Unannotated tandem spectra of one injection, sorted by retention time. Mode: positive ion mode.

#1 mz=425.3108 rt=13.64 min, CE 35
74.697 / 1523, 97.106 / 1298, 97.161 / 1362, 106.271 / 1316, 143.782 / 1301, 173.458 / 10000, 173.468 / 1835, 182.828 / 1719, 234.712 / 1550, 290.314 / 1407

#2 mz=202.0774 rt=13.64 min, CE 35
55.955 / 376, 56.064 / 364, 195.951 / 319, 202.077 / 10000

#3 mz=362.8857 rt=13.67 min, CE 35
61.954 / 8525, 68.063 / 8188, 86.120 / 10000, 101.076 / 8784, 114.091 / 8638, 291.329 / 9404

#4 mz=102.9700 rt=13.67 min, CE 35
56.965 / 2275, 66.034 / 1416, 67.127 / 1135, 67.251 / 1324, 86.060 / 10000

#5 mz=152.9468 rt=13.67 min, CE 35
50.535 / 3850, 63.299 / 4333, 78.338 / 3640, 107.000 / 9590, 130.016 / 10000, 134.768 / 3735, 142.618 / 3777, 147.335 / 4551, 147.345 / 5903, 147.354 / 6895, 147.363 / 8745, 147.373 / 5737

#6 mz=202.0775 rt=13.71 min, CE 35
52.264 / 300, 53.213 / 313, 54.522 / 323, 54.635 / 334, 56.095 / 321, 64.566 / 322, 66.519 / 316, 74.191 / 310, 74.672 / 344, 79.525 / 319, 92.815 / 340, 100.328 / 352, 146.435 / 303, 173.455 / 581, 173.463 / 649, 194.214 / 346, 194.638 / 305, 202.077 / 10000

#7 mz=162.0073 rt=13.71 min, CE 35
55.003 / 9536, 61.012 / 10000, 65.894 / 10000, 85.110 / 9648

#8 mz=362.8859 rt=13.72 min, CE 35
64.995 / 8052, 82.891 / 10000, 88.872 / 8320, 130.061 / 8750, 155.995 / 8306

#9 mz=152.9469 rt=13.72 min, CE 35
61.070 / 3906, 102.022 / 7803, 107.000 / 10000, 122.007 / 3154, 125.070 / 4084, 130.057 / 3564, 133.170 / 4504, 136.940 / 3950

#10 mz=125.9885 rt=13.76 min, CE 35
56.965 / 5234, 84.959 / 10000, 102.970 / 2175, 120.980 / 511

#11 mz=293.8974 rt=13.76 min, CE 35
70.039 / 10000, 78.087 / 8174, 111.095 / 8032, 129.899 / 9082

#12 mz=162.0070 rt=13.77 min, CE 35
53.044 / 4636, 83.990 / 4512, 84.945 / 5000, 90.108 / 5391, 138.992 / 10000

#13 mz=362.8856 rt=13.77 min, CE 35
80.343 / 1359, 89.428 / 1093, 118.159 / 1201, 134.055 / 1202, 159.472 / 1121, 173.459 / 10000, 175.962 / 1069, 184.573 / 1199, 253.643 / 1353

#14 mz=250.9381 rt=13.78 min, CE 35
57.994 / 1005, 59.049 / 10000, 81.959 / 999, 97.064 / 962, 98.984 / 4456, 103.859 / 966, 114.957 / 953, 150.903 / 1068

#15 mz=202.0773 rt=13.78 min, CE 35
88.002 / 321, 106.048 / 303, 148.143 / 330, 202.077 / 10000

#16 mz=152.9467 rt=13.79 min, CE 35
72.002 / 3198, 88.990 / 5947, 102.022 / 4990, 107.001 / 10000, 108.044 / 4446, 130.016 / 8931, 131.823 / 3721, 135.092 / 3401, 147.036 / 3408

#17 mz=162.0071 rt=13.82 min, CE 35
86.912 / 4670, 88.910 / 4939, 135.174 / 4946, 138.992 / 10000

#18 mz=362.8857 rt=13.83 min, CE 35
61.055 / 8486, 93.867 / 7700, 147.983 / 9478, 206.133 / 10000, 344.287 / 9033

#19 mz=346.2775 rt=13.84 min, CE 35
75.026 / 5244, 93.036 / 10000, 100.887 / 1211, 100.965 / 1052, 107.110 / 1078, 117.073 / 3848, 122.964 / 967, 138.873 / 1027, 159.003 / 1026, 242.230 / 1261, 260.012 / 999, 263.826 / 1029, 292.898 / 1230, 304.229 / 7686

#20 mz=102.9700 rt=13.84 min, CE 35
56.965 / 1704, 67.945 / 1166, 85.896 / 1202, 86.060 / 10000

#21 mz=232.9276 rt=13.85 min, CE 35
53.137 / 1403, 65.283 / 1454, 88.887 / 1399, 92.761 / 1687, 95.915 / 1500, 111.134 / 1500, 114.220 / 1489, 120.508 / 1600, 173.453 / 2051, 173.461 / 10000, 173.468 / 1906

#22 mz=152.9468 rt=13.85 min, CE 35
82.092 / 6426, 102.021 / 10000, 107.001 / 7720, 130.016 / 9355, 141.030 / 5732

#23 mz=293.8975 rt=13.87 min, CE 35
106.789 / 2354, 106.793 / 2134, 111.465 / 2037, 111.721 / 3130, 118.429 / 2451, 120.596 / 2676, 173.454 / 2399, 173.461 / 10000, 197.017 / 2200, 209.639 / 2415, 230.324 / 2325

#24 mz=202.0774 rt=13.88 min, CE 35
68.056 / 317, 76.973 / 306, 87.902 / 279, 107.857 / 326, 202.077 / 10000

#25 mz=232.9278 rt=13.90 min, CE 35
61.090 / 8164, 63.965 / 8584, 92.957 / 8403, 122.108 / 8579, 173.071 / 10000, 197.216 / 7021

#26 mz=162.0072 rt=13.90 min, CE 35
51.075 / 5547, 73.017 / 5884, 105.976 / 6719, 138.992 / 10000

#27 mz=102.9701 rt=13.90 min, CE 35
56.965 / 2404, 57.222 / 1038, 58.195 / 1019, 58.868 / 1113, 62.400 / 1034, 86.060 / 10000, 91.780 / 1030, 92.330 / 1231, 100.855 / 1100

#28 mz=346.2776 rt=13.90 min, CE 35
75.026 / 3899, 93.036 / 9775, 117.006 / 886, 117.073 / 4268, 145.855 / 1379, 185.948 / 965, 264.153 / 989, 271.339 / 1070, 304.229 / 10000, 337.129 / 1036, 343.806 / 966

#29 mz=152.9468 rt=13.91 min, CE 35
94.988 / 3494, 95.975 / 3430, 102.021 / 7554, 107.001 / 7920, 130.016 / 10000

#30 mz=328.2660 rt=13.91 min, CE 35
65.933 / 1931, 75.026 / 4995, 89.059 / 3027, 93.036 / 10000, 98.984 / 8037, 117.072 / 5259, 148.066 / 1945, 260.801 / 2135, 283.174 / 2852, 304.229 / 3071, 328.265 / 2189

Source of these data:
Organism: Homo sapiens
MS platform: Obitrap ID-X Tribrid
Method: HILIC, positive ESI, metabolomics
Clinical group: deceased body donor
Material: tibial bone
Decomposition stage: Skeletonised
Time: 790 days post-mortem
Data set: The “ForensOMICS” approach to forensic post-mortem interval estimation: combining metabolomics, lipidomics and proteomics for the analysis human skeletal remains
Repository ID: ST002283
